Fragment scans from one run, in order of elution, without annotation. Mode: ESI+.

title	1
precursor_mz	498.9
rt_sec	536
55.7 -- 359, 82.3 -- 323
113.0 -- 352, 129.4 -- 359
158.8 -- 345, 158.9 -- 417
159.0 -- 999, 181.1 -- 395
226.9 -- 582, 227.0 -- 503
252.9 -- 323, 323.1 -- 388
467.3 -- 417, 496.3 -- 331
//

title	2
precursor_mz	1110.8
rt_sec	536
159.0 -- 218, 179.1 -- 250
227.0 -- 999, 283.1 -- 272
362.9 -- 904, 363.9 -- 241
371.2 -- 254, 430.9 -- 381
448.3 -- 272, 461.1 -- 223
566.9 -- 254, 580.8 -- 227
736.8 -- 241, 1011.8 -- 263
//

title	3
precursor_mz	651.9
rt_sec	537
91.0 -- 472, 100.1 -- 463
159.0 -- 826, 243.9 -- 999
269.0 -- 409, 327.2 -- 490
371.3 -- 500, 421.9 -- 390
482.3 -- 509, 620.6 -- 554
649.3 -- 400, 649.4 -- 436
649.5 -- 409, 649.7 -- 427
//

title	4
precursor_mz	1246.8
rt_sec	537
70.4 -- 302, 108.0 -- 259
159.0 -- 481, 227.0 -- 999
362.9 -- 259, 430.9 -- 481
431.9 -- 254, 481.2 -- 281
566.9 -- 367, 634.9 -- 227
765.8 -- 243, 795.8 -- 281
845.6 -- 227, 996.8 -- 313
//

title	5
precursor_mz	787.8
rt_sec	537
159.0 -- 509, 227.0 -- 999
244.0 -- 405, 268.6 -- 327
268.9 -- 385, 271.0 -- 346
271.1 -- 327, 274.2 -- 327
406.9 -- 353, 447.4 -- 333
713.6 -- 327, 765.6 -- 379
785.7 -- 431, 787.6 -- 411
//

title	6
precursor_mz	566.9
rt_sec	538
121.1 -- 227, 159.0 -- 927
160.0 -- 242, 226.7 -- 206
227.0 -- 999, 227.0 -- 247
247.9 -- 206, 287.0 -- 216
298.9 -- 314, 373.2 -- 252
487.4 -- 216, 491.3 -- 252
512.3 -- 232, 564.9 -- 211
//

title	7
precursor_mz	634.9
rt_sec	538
49.5 -- 164, 159.0 -- 732
184.9 -- 185, 227.0 -- 999
313.3 -- 178, 362.9 -- 291
362.9 -- 171, 366.9 -- 178
456.9 -- 181, 569.3 -- 160
602.6 -- 181, 610.1 -- 181
632.4 -- 174, 633.4 -- 288
//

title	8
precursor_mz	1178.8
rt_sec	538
91.0 -- 247, 96.6 -- 261
227.0 -- 999, 362.9 -- 270
430.9 -- 504, 431.0 -- 257
431.9 -- 238, 447.9 -- 289
447.9 -- 257, 498.9 -- 339
566.9 -- 348, 634.9 -- 252
635.0 -- 229, 978.7 -- 229
//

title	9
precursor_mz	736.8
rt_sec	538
77.4 -- 214, 159.0 -- 999
206.1 -- 237, 227.0 -- 581
227.0 -- 218, 228.0 -- 307
230.9 -- 232, 241.0 -- 232
245.1 -- 232, 269.0 -- 232
604.5 -- 242, 702.9 -- 223
712.8 -- 279, 736.6 -- 223
//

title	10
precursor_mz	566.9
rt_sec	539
58.7 -- 143, 91.0 -- 143
159.0 -- 999, 160.0 -- 159
166.7 -- 149, 207.1 -- 149
227.0 -- 733, 235.1 -- 140
252.9 -- 140, 282.9 -- 133
309.1 -- 146, 320.9 -- 143
439.3 -- 146, 563.4 -- 156
//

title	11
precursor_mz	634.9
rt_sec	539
56.9 -- 110, 77.5 -- 112
103.6 -- 90, 125.2 -- 96
159.0 -- 999, 227.0 -- 981
227.0 -- 96, 277.1 -- 110
462.8 -- 100, 492.4 -- 106
601.7 -- 117, 615.9 -- 104
616.7 -- 131, 635.1 -- 98
//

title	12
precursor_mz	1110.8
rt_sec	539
109.1 -- 170, 135.0 -- 163
159.0 -- 253, 227.0 -- 999
229.0 -- 170, 304.1 -- 192
343.2 -- 174, 362.9 -- 322
430.9 -- 503, 431.9 -- 181
445.3 -- 170, 527.4 -- 217
634.7 -- 181, 661.3 -- 206
//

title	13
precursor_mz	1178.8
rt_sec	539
150.5 -- 163, 159.0 -- 240
227.0 -- 999, 362.9 -- 270
412.0 -- 169, 430.9 -- 301
498.9 -- 200, 500.7 -- 181
566.9 -- 234, 570.5 -- 178
629.8 -- 166, 634.9 -- 200
737.8 -- 172, 886.2 -- 157
//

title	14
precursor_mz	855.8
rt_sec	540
77.4 -- 526, 90.9 -- 516
108.0 -- 548, 159.0 -- 999
186.1 -- 483, 227.0 -- 719
243.9 -- 634, 430.9 -- 827
675.5 -- 494, 692.8 -- 623
753.8 -- 601, 787.0 -- 559
822.5 -- 505, 852.6 -- 967
//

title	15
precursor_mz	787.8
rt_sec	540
63.8 -- 211, 123.0 -- 224
159.0 -- 365, 179.1 -- 211
227.0 -- 999, 228.0 -- 352
275.6 -- 220, 402.0 -- 286
534.9 -- 220, 611.0 -- 242
758.0 -- 229, 768.5 -- 264
784.6 -- 207, 785.6 -- 202
//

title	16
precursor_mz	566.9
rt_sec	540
101.1 -- 118, 114.7 -- 126
159.0 -- 542, 160.0 -- 123
162.9 -- 120, 185.0 -- 131
227.0 -- 999, 228.0 -- 115
244.4 -- 170, 345.0 -- 137
365.0 -- 126, 371.2 -- 192
565.3 -- 115, 566.7 -- 134
//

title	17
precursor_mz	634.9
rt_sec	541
68.4 -- 149, 74.0 -- 129
159.0 -- 703, 227.0 -- 999
227.0 -- 259, 294.9 -- 151
307.2 -- 140, 323.2 -- 115
362.9 -- 117, 366.9 -- 142
387.2 -- 113, 431.3 -- 115
443.0 -- 122, 462.8 -- 117
//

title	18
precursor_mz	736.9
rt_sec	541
95.9 -- 287, 159.0 -- 396
163.1 -- 350, 196.5 -- 270
227.0 -- 999, 243.9 -- 390
629.1 -- 287, 667.8 -- 304
675.9 -- 287, 695.7 -- 408
714.7 -- 281, 733.6 -- 304
734.4 -- 281, 737.0 -- 281
//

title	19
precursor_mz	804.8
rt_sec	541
58.8 -- 470, 112.2 -- 326
159.0 -- 905, 164.4 -- 369
174.9 -- 398, 207.9 -- 333
211.2 -- 355, 227.0 -- 999
251.3 -- 398, 255.2 -- 405
330.2 -- 340, 444.2 -- 348
566.9 -- 413, 803.1 -- 348
//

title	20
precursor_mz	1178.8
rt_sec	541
136.1 -- 232, 159.0 -- 404
227.0 -- 659, 294.9 -- 300
362.9 -- 336, 406.9 -- 250
430.9 -- 999, 470.4 -- 277
498.9 -- 336, 556.8 -- 209
566.9 -- 440, 634.9 -- 454
828.3 -- 209, 1000.1 -- 254
//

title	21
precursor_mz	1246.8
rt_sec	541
159.0 -- 463, 227.0 -- 999
280.7 -- 268, 295.0 -- 235
296.7 -- 227, 311.9 -- 207
362.9 -- 317, 388.8 -- 207
430.9 -- 479, 432.7 -- 207
498.9 -- 390, 499.0 -- 199
566.9 -- 235, 868.7 -- 252
//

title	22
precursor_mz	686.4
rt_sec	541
141.0 -- 585, 146.9 -- 597
184.9 -- 700, 227.0 -- 884
329.3 -- 643, 340.4 -- 574
352.8 -- 631, 487.2 -- 597
628.5 -- 562, 664.1 -- 597
683.7 -- 872, 686.3 -- 609
686.5 -- 999, 686.8 -- 826
//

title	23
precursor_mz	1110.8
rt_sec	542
46.2 -- 106, 159.0 -- 326
180.8 -- 91, 227.0 -- 999
249.4 -- 93, 294.9 -- 193
295.0 -- 85, 362.9 -- 465
430.9 -- 256, 498.9 -- 237
566.9 -- 109, 568.0 -- 104
588.8 -- 97, 634.9 -- 103
//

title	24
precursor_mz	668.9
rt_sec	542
159.0 -- 323, 227.0 -- 999
227.9 -- 138, 278.2 -- 147
283.3 -- 188, 307.2 -- 147
311.3 -- 207, 383.4 -- 172
438.9 -- 138, 471.4 -- 210
529.5 -- 138, 635.7 -- 163
651.6 -- 138, 665.4 -- 179
//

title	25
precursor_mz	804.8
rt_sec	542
45.4 -- 141, 159.0 -- 251
227.0 -- 999, 228.0 -- 275
287.1 -- 147, 301.2 -- 153
329.2 -- 141, 448.4 -- 174
456.9 -- 144, 463.3 -- 141
465.2 -- 174, 577.2 -- 168
659.4 -- 159, 684.5 -- 144
//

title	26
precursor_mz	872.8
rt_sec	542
63.7 -- 325, 121.0 -- 279
159.0 -- 285, 159.0 -- 285
206.9 -- 296, 227.0 -- 999
251.1 -- 360, 362.9 -- 389
405.2 -- 285, 430.9 -- 720
465.2 -- 285, 480.5 -- 308
553.7 -- 273, 652.8 -- 320
//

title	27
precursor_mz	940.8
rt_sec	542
195.1 -- 147, 227.0 -- 999
227.0 -- 157, 237.2 -- 183
300.9 -- 151, 302.1 -- 151
362.9 -- 252, 363.9 -- 147
473.3 -- 147, 487.2 -- 154
739.7 -- 154, 792.2 -- 170
813.9 -- 164, 938.8 -- 223
//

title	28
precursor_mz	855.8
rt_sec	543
159.0 -- 999, 176.0 -- 384
227.0 -- 703, 227.9 -- 416
243.9 -- 679, 307.2 -- 368
312.9 -- 368, 363.2 -- 440
371.2 -- 431, 378.9 -- 456
379.9 -- 695, 537.4 -- 408
853.6 -- 384, 853.7 -- 536
//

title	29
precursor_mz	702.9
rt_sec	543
69.3 -- 69, 90.8 -- 80
91.0 -- 84, 159.0 -- 786
162.9 -- 84, 224.1 -- 65
227.0 -- 999, 230.9 -- 67
362.9 -- 120, 388.8 -- 70
485.4 -- 74, 579.5 -- 75
678.1 -- 65, 700.8 -- 76
//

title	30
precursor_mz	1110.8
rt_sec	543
108.9 -- 188, 159.0 -- 421
184.5 -- 180, 227.0 -- 999
362.9 -- 539, 422.2 -- 199
430.9 -- 241, 498.9 -- 429
566.9 -- 700, 634.9 -- 280
635.0 -- 214, 739.7 -- 214
828.8 -- 184, 1107.5 -- 199
//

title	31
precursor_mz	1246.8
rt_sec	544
94.8 -- 188, 159.0 -- 165
180.1 -- 201, 227.0 -- 999
329.2 -- 178, 362.9 -- 561
430.9 -- 243, 466.2 -- 165
498.9 -- 363, 566.9 -- 146
592.8 -- 185, 634.9 -- 156
702.9 -- 354, 855.8 -- 146
//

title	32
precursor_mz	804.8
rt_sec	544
159.0 -- 492, 183.8 -- 214
210.6 -- 219, 227.0 -- 999
294.9 -- 229, 313.2 -- 244
325.1 -- 229, 362.9 -- 341
434.9 -- 390, 435.9 -- 229
438.3 -- 219, 450.9 -- 219
590.9 -- 273, 784.5 -- 244
//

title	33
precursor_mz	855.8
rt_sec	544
147.1 -- 468, 159.0 -- 999
227.0 -- 792, 228.0 -- 441
330.9 -- 423, 333.9 -- 477
447.9 -- 414, 462.2 -- 477
650.8 -- 549, 724.8 -- 450
793.5 -- 477, 836.1 -- 522
853.7 -- 738, 855.8 -- 612
//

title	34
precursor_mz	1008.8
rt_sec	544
59.6 -- 214, 61.1 -- 228
159.0 -- 205, 175.0 -- 242
216.9 -- 219, 227.0 -- 999
362.9 -- 598, 365.0 -- 233
430.9 -- 575, 531.3 -- 297
566.9 -- 210, 629.6 -- 233
685.4 -- 210, 749.8 -- 210
//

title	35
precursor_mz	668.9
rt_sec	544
77.3 -- 275, 159.0 -- 999
161.0 -- 333, 184.9 -- 257
226.9 -- 713, 264.9 -- 257
283.3 -- 304, 311.3 -- 421
434.9 -- 269, 441.9 -- 275
474.8 -- 280, 531.4 -- 310
625.1 -- 456, 669.1 -- 321
//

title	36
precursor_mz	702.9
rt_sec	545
61.4 -- 62, 90.9 -- 61
126.5 -- 57, 159.0 -- 999
165.5 -- 60, 227.0 -- 891
228.0 -- 164, 294.9 -- 63
298.9 -- 64, 337.9 -- 59
362.9 -- 125, 523.5 -- 71
670.5 -- 58, 700.7 -- 63
//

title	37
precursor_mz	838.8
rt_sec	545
58.7 -- 90, 113.1 -- 79
123.1 -- 94, 159.0 -- 387
227.0 -- 999, 229.0 -- 82
294.9 -- 181, 362.9 -- 281
364.9 -- 102, 430.9 -- 153
431.0 -- 82, 566.9 -- 97
835.7 -- 115, 838.6 -- 103
//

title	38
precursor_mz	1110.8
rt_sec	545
134.6 -- 88, 159.0 -- 174
227.0 -- 999, 229.0 -- 84
260.4 -- 84, 294.9 -- 86
362.9 -- 384, 430.9 -- 227
437.2 -- 124, 498.9 -- 223
566.9 -- 273, 566.9 -- 93
625.3 -- 95, 807.1 -- 101
//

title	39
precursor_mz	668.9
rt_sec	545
93.0 -- 173, 129.0 -- 188
133.0 -- 180, 159.0 -- 418
161.9 -- 170, 162.9 -- 188
164.2 -- 173, 227.0 -- 999
293.6 -- 191, 329.2 -- 173
352.8 -- 184, 602.5 -- 170
648.1 -- 180, 648.8 -- 188
//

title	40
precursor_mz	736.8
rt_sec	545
108.0 -- 224, 159.0 -- 357
176.2 -- 220, 207.1 -- 233
227.0 -- 999, 294.9 -- 334
362.9 -- 400, 430.9 -- 295
430.9 -- 282, 450.0 -- 229
455.2 -- 242, 457.2 -- 251
525.1 -- 269, 691.4 -- 246
//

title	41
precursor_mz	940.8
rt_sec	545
49.0 -- 268, 159.0 -- 306
165.0 -- 253, 189.1 -- 268
227.0 -- 999, 243.9 -- 225
277.1 -- 229, 337.2 -- 225
430.9 -- 378, 455.2 -- 282
498.9 -- 282, 557.5 -- 244
838.9 -- 306, 940.7 -- 234
//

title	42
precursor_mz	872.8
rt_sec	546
142.0 -- 218, 159.0 -- 619
186.1 -- 214, 227.0 -- 999
295.0 -- 194, 335.2 -- 247
352.8 -- 218, 355.2 -- 194
362.9 -- 295, 366.9 -- 194
430.9 -- 198, 556.8 -- 251
754.7 -- 202, 864.7 -- 202
//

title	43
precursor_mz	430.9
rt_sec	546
47.7 -- 121, 85.3 -- 118
91.0 -- 128, 121.0 -- 161
140.3 -- 131, 142.6 -- 114
159.0 -- 999, 159.0 -- 121
159.1 -- 165, 227.0 -- 111
252.9 -- 131, 311.3 -- 165
377.2 -- 124, 431.2 -- 114
//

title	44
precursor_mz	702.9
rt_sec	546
150.1 -- 84, 159.0 -- 634
161.0 -- 74, 169.2 -- 91
189.1 -- 78, 193.0 -- 74
227.0 -- 999, 227.0 -- 94
228.0 -- 112, 228.9 -- 108
250.1 -- 78, 278.2 -- 91
362.9 -- 131, 683.4 -- 74
//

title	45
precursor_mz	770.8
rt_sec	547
49.6 -- 68, 60.0 -- 79
159.0 -- 627, 160.0 -- 76
207.5 -- 80, 226.9 -- 999
228.0 -- 138, 248.6 -- 71
263.1 -- 78, 267.2 -- 79
357.3 -- 80, 362.9 -- 265
430.9 -- 94, 502.8 -- 68
//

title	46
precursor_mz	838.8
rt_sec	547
56.8 -- 60, 128.6 -- 59
134.7 -- 61, 159.0 -- 410
227.0 -- 999, 228.0 -- 86
229.0 -- 85, 294.9 -- 81
362.9 -- 382, 363.0 -- 59
363.9 -- 54, 430.9 -- 225
683.7 -- 53, 814.2 -- 54
//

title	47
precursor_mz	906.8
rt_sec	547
95.4 -- 65, 115.0 -- 62
159.0 -- 278, 159.0 -- 122
184.5 -- 67, 212.2 -- 71
227.0 -- 999, 229.0 -- 91
269.1 -- 67, 362.9 -- 287
372.2 -- 67, 430.9 -- 195
774.7 -- 66, 859.8 -- 66
//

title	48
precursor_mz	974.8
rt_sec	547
87.4 -- 81, 137.1 -- 96
159.0 -- 212, 223.3 -- 92
227.0 -- 999, 228.0 -- 72
294.9 -- 112, 362.9 -- 319
364.9 -- 114, 379.9 -- 73
430.9 -- 420, 498.9 -- 95
499.9 -- 82, 792.5 -- 83
//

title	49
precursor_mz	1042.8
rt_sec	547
75.3 -- 206, 95.0 -- 232
133.4 -- 198, 144.2 -- 206
159.0 -- 344, 196.4 -- 210
227.0 -- 999, 294.9 -- 397
362.9 -- 883, 430.9 -- 808
498.9 -- 355, 566.9 -- 370
732.9 -- 206, 866.7 -- 202
//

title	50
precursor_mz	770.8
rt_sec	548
91.0 -- 71, 97.5 -- 66
122.3 -- 66, 136.5 -- 78
148.5 -- 69, 159.0 -- 549
186.3 -- 71, 227.0 -- 999
228.0 -- 81, 294.9 -- 102
298.9 -- 154, 362.9 -- 293
430.9 -- 192, 767.7 -- 85
//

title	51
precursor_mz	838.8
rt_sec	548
67.6 -- 80, 139.5 -- 71
159.0 -- 313, 163.1 -- 70
180.0 -- 65, 219.3 -- 72
227.0 -- 999, 228.0 -- 80
294.9 -- 266, 298.9 -- 84
362.9 -- 435, 363.9 -- 136
430.9 -- 266, 431.9 -- 84
//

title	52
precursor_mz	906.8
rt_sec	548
123.5 -- 61, 159.0 -- 254
174.9 -- 65, 218.2 -- 55
227.0 -- 999, 228.0 -- 86
294.9 -- 100, 362.9 -- 340
430.9 -- 286, 459.5 -- 57
498.9 -- 113, 498.9 -- 89
498.9 -- 82, 793.8 -- 68
//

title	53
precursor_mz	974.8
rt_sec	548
107.0 -- 112, 159.0 -- 171
201.5 -- 84, 227.0 -- 999
228.0 -- 107, 249.1 -- 105
294.9 -- 158, 298.9 -- 121
307.1 -- 92, 362.9 -- 343
430.9 -- 721, 432.9 -- 87
498.9 -- 145, 566.9 -- 131
//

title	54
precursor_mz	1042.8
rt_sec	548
45.6 -- 120, 58.0 -- 165
159.0 -- 215, 171.3 -- 140
217.2 -- 150, 227.0 -- 999
228.0 -- 180, 294.9 -- 302
362.9 -- 342, 363.9 -- 125
430.9 -- 672, 498.9 -- 297
573.2 -- 150, 695.2 -- 125
//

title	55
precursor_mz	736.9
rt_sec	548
53.0 -- 212, 59.3 -- 207
147.5 -- 233, 159.0 -- 563
176.7 -- 216, 226.9 -- 999
227.0 -- 207, 231.9 -- 212
294.9 -- 207, 298.9 -- 309
329.2 -- 334, 362.9 -- 436
363.9 -- 288, 498.9 -- 292
//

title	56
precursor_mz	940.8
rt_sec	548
77.5 -- 250, 90.8 -- 192
135.1 -- 197, 135.7 -- 197
159.0 -- 463, 167.0 -- 242
227.0 -- 999, 271.0 -- 205
307.2 -- 197, 362.9 -- 340
430.9 -- 229, 542.9 -- 233
625.9 -- 250, 938.8 -- 246
//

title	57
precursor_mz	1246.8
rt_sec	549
144.4 -- 212, 159.0 -- 231
170.1 -- 187, 226.9 -- 999
362.9 -- 253, 430.9 -- 468
438.2 -- 168, 454.1 -- 161
566.9 -- 164, 566.9 -- 183
637.0 -- 187, 702.9 -- 180
765.1 -- 168, 796.8 -- 180
//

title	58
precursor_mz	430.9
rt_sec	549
60.8 -- 128, 65.8 -- 165
89.4 -- 143, 91.0 -- 168
100.0 -- 212, 159.0 -- 999
161.0 -- 132, 177.0 -- 198
227.0 -- 227, 233.1 -- 172
311.3 -- 135, 312.3 -- 183
348.3 -- 135, 431.3 -- 132
//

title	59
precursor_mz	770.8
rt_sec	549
75.3 -- 70, 78.4 -- 66
91.0 -- 116, 150.2 -- 69
159.0 -- 369, 227.0 -- 999
294.9 -- 142, 318.0 -- 72
362.9 -- 237, 366.9 -- 63
430.9 -- 101, 557.5 -- 78
566.9 -- 82, 756.5 -- 78
//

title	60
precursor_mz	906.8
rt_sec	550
81.3 -- 76, 94.6 -- 84
97.7 -- 82, 159.0 -- 219
227.0 -- 999, 294.9 -- 81
362.9 -- 224, 395.9 -- 72
430.9 -- 300, 432.9 -- 67
465.2 -- 70, 498.9 -- 97
666.8 -- 70, 690.4 -- 71
//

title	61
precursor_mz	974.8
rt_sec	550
149.0 -- 77, 159.0 -- 249
227.0 -- 999, 227.2 -- 81
228.0 -- 159, 229.0 -- 112
294.9 -- 80, 362.9 -- 374
363.9 -- 96, 366.9 -- 76
430.9 -- 164, 498.9 -- 93
498.9 -- 77, 566.9 -- 165
//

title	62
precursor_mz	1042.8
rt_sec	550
47.6 -- 120, 76.6 -- 118
131.4 -- 97, 148.3 -- 103
153.2 -- 97, 159.0 -- 572
213.1 -- 101, 226.9 -- 107
227.0 -- 999, 362.9 -- 441
430.9 -- 462, 498.9 -- 315
501.1 -- 96, 702.9 -- 112
//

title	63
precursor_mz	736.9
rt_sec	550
56.9 -- 262, 118.7 -- 295
135.0 -- 276, 159.0 -- 999
212.1 -- 266, 227.0 -- 500
229.0 -- 295, 294.9 -- 304
320.7 -- 304, 329.3 -- 400
362.9 -- 385, 363.9 -- 281
524.9 -- 514, 736.5 -- 257
//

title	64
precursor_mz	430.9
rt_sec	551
65.7 -- 135, 85.8 -- 248
91.0 -- 192, 122.0 -- 131
122.9 -- 165, 128.1 -- 143
159.0 -- 999, 159.0 -- 207
184.9 -- 402, 227.0 -- 282
311.3 -- 150, 343.3 -- 131
371.3 -- 173, 431.2 -- 203
//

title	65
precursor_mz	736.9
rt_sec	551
121.1 -- 210, 158.9 -- 201
159.0 -- 604, 160.4 -- 210
163.0 -- 219, 179.6 -- 266
227.0 -- 999, 329.2 -- 201
329.2 -- 429, 362.9 -- 669
373.4 -- 219, 379.9 -- 214
381.5 -- 206, 465.2 -- 347
//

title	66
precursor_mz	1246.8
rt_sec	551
112.0 -- 364, 159.0 -- 562
227.0 -- 999, 329.2 -- 457
362.9 -- 483, 419.6 -- 344
430.9 -- 913, 465.2 -- 357
566.9 -- 331, 566.9 -- 318
634.9 -- 390, 831.7 -- 450
847.3 -- 410, 933.5 -- 351
//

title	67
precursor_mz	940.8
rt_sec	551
158.8 -- 147, 227.0 -- 999
228.0 -- 224, 302.9 -- 149
330.2 -- 174, 362.9 -- 172
397.2 -- 169, 420.9 -- 147
430.9 -- 174, 465.2 -- 302
466.2 -- 169, 533.2 -- 216
535.8 -- 144, 592.9 -- 152
//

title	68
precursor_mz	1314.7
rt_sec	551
50.6 -- 305, 227.0 -- 999
329.2 -- 472, 362.9 -- 294
397.2 -- 389, 430.9 -- 516
465.2 -- 594, 498.9 -- 394
518.0 -- 289, 566.9 -- 439
566.9 -- 355, 634.9 -- 333
1192.8 -- 300, 1204.3 -- 328
//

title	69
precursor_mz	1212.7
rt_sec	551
59.3 -- 302, 76.1 -- 463
226.9 -- 999, 228.0 -- 302
242.9 -- 295, 395.1 -- 295
397.2 -- 329, 430.9 -- 429
466.2 -- 302, 637.0 -- 429
669.2 -- 523, 805.2 -- 442
823.8 -- 309, 871.2 -- 342
//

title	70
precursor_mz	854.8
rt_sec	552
92.9 -- 427, 136.3 -- 458
159.0 -- 640, 176.0 -- 389
180.2 -- 366, 227.0 -- 999
262.9 -- 420, 329.2 -- 846
330.2 -- 374, 379.9 -- 366
465.2 -- 823, 674.8 -- 389
852.7 -- 381, 854.7 -- 450
//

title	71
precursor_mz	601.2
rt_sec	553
102.5 -- 278, 159.0 -- 602
228.0 -- 344, 299.1 -- 364
300.9 -- 318, 329.2 -- 999
330.3 -- 490, 362.9 -- 331
399.2 -- 337, 417.2 -- 304
469.0 -- 337, 517.5 -- 291
598.4 -- 311, 599.4 -- 370
//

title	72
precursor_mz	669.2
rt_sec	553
225.3 -- 162, 226.9 -- 273
228.0 -- 169, 235.1 -- 147
242.9 -- 151, 267.1 -- 190
312.3 -- 183, 329.2 -- 999
465.2 -- 237, 601.4 -- 147
648.8 -- 244, 667.5 -- 155
669.2 -- 165, 669.5 -- 176
//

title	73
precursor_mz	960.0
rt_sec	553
88.5 -- 318, 159.0 -- 340
226.9 -- 999, 227.0 -- 318
231.9 -- 326, 329.2 -- 681
330.4 -- 333, 362.9 -- 385
470.8 -- 311, 484.2 -- 311
502.9 -- 414, 548.5 -- 318
765.1 -- 340, 880.5 -- 333
//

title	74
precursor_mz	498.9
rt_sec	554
50.3 -- 297, 94.2 -- 213
140.1 -- 258, 144.9 -- 226
147.0 -- 284, 147.9 -- 303
159.0 -- 309, 162.9 -- 316
214.3 -- 213, 226.9 -- 999
230.9 -- 239, 366.9 -- 245
479.3 -- 251, 497.4 -- 239
//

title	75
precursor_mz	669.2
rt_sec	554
98.3 -- 272, 123.8 -- 242
329.2 -- 999, 330.2 -- 279
362.9 -- 242, 370.9 -- 254
393.9 -- 321, 397.2 -- 260
398.2 -- 248, 429.8 -- 236
465.2 -- 424, 469.4 -- 260
475.4 -- 321, 669.4 -- 339
//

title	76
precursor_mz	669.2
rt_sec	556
49.1 -- 571, 159.0 -- 538
227.0 -- 867, 227.0 -- 439
251.1 -- 593, 261.1 -- 428
272.9 -- 472, 288.9 -- 834
311.3 -- 714, 329.2 -- 999
330.2 -- 439, 332.9 -- 494
337.5 -- 450, 502.8 -- 450
//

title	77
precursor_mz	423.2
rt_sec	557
84.9 -- 434, 127.0 -- 456
136.9 -- 630, 141.0 -- 489
173.0 -- 467, 177.0 -- 489
181.0 -- 456, 185.0 -- 565
214.9 -- 500, 220.9 -- 999
265.9 -- 608, 268.9 -- 500
288.9 -- 478, 331.2 -- 500
//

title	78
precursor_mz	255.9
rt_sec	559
51.8 -- 397, 96.9 -- 418
140.9 -- 999, 140.9 -- 397
158.9 -- 949, 176.9 -- 404
178.1 -- 397, 178.9 -- 453
181.9 -- 383, 188.0 -- 340
193.4 -- 376, 210.9 -- 468
217.0 -- 347, 230.9 -- 404
//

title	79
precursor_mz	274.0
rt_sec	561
82.3 -- 419, 128.9 -- 367
130.9 -- 404, 137.1 -- 411
139.9 -- 375, 158.9 -- 999
160.0 -- 375, 186.9 -- 382
187.9 -- 529, 208.4 -- 411
224.7 -- 360, 228.9 -- 441
232.9 -- 382, 258.9 -- 478
//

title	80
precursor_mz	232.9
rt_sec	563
66.0 -- 440, 133.0 -- 655
140.9 -- 430, 141.9 -- 483
158.9 -- 999, 167.9 -- 526
177.0 -- 376, 181.9 -- 462
190.9 -- 526, 193.4 -- 505
194.9 -- 462, 199.4 -- 763
208.9 -- 398, 214.9 -- 387
//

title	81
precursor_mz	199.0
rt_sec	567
114.0 -- 411, 121.0 -- 663
132.9 -- 411, 136.0 -- 486
139.0 -- 495, 141.0 -- 588
141.9 -- 616, 157.0 -- 420
162.0 -- 430, 177.0 -- 999
181.9 -- 420, 187.0 -- 541
189.9 -- 411, 196.9 -- 458
//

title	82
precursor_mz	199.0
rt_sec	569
67.4 -- 432, 103.4 -- 491
107.0 -- 457, 114.0 -- 449
115.0 -- 517, 116.9 -- 610
117.9 -- 754, 138.5 -- 550
139.0 -- 762, 153.0 -- 643
159.0 -- 999, 164.0 -- 466
175.0 -- 466, 177.0 -- 610
//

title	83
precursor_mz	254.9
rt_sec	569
120.9 -- 566, 169.9 -- 566
171.4 -- 577, 177.4 -- 599
181.9 -- 666, 183.0 -- 555
183.9 -- 999, 185.9 -- 988
186.9 -- 655, 195.9 -- 877
198.9 -- 843, 231.9 -- 611
240.5 -- 655, 253.0 -- 611
//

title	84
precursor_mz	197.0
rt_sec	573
100.9 -- 286, 118.0 -- 396
121.0 -- 554, 121.1 -- 274
127.2 -- 274, 139.0 -- 999
139.9 -- 323, 141.0 -- 274
141.4 -- 372, 145.9 -- 378
157.0 -- 835, 162.0 -- 311
175.0 -- 840, 176.0 -- 329
//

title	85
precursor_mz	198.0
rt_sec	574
45.1 -- 235, 48.6 -- 184
50.7 -- 188, 116.5 -- 184
121.0 -- 232, 122.9 -- 280
139.0 -- 361, 141.0 -- 310
157.0 -- 453, 158.0 -- 453
159.0 -- 361, 175.0 -- 999
177.0 -- 464, 195.0 -- 208
//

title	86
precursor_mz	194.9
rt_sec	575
62.4 -- 244, 73.4 -- 325
95.1 -- 341, 113.0 -- 447
126.0 -- 106, 139.0 -- 804
140.0 -- 309, 152.9 -- 317
153.0 -- 414, 157.0 -- 999
170.5 -- 430, 175.0 -- 861
175.0 -- 430, 175.1 -- 106
//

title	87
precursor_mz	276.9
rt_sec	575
91.6 -- 326, 167.9 -- 443
168.9 -- 432, 175.9 -- 298
183.9 -- 539, 190.6 -- 314
190.9 -- 326, 198.9 -- 432
208.9 -- 331, 209.9 -- 320
216.9 -- 999, 232.2 -- 387
235.0 -- 387, 251.9 -- 342
//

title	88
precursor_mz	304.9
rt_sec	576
49.9 -- 342, 148.7 -- 268
159.1 -- 268, 161.9 -- 247
216.4 -- 352, 224.9 -- 273
227.9 -- 999, 229.9 -- 263
245.9 -- 479, 247.9 -- 279
256.3 -- 305, 263.9 -- 247
278.8 -- 252, 305.2 -- 247
//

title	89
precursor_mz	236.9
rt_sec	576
142.9 -- 411, 149.0 -- 421
150.9 -- 421, 151.0 -- 588
159.0 -- 529, 160.9 -- 529
167.4 -- 421, 168.9 -- 411
176.0 -- 509, 183.9 -- 999
198.9 -- 480, 201.8 -- 441
205.4 -- 490, 209.9 -- 421
//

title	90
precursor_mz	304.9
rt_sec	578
110.1 -- 207, 170.7 -- 233
175.4 -- 207, 198.9 -- 224
223.9 -- 228, 225.4 -- 211
227.9 -- 999, 228.9 -- 190
237.9 -- 667, 245.9 -- 426
263.9 -- 637, 268.5 -- 228
281.9 -- 211, 282.9 -- 258
//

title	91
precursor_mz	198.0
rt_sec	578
48.7 -- 236, 64.3 -- 285
76.4 -- 272, 97.8 -- 223
117.9 -- 227, 122.9 -- 214
139.0 -- 999, 141.0 -- 397
157.0 -- 384, 159.0 -- 330
175.0 -- 343, 176.0 -- 330
177.0 -- 388, 198.0 -- 236
//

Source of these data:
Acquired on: maXis
Run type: blank
Project: ICBG Stuffs Upload
Repository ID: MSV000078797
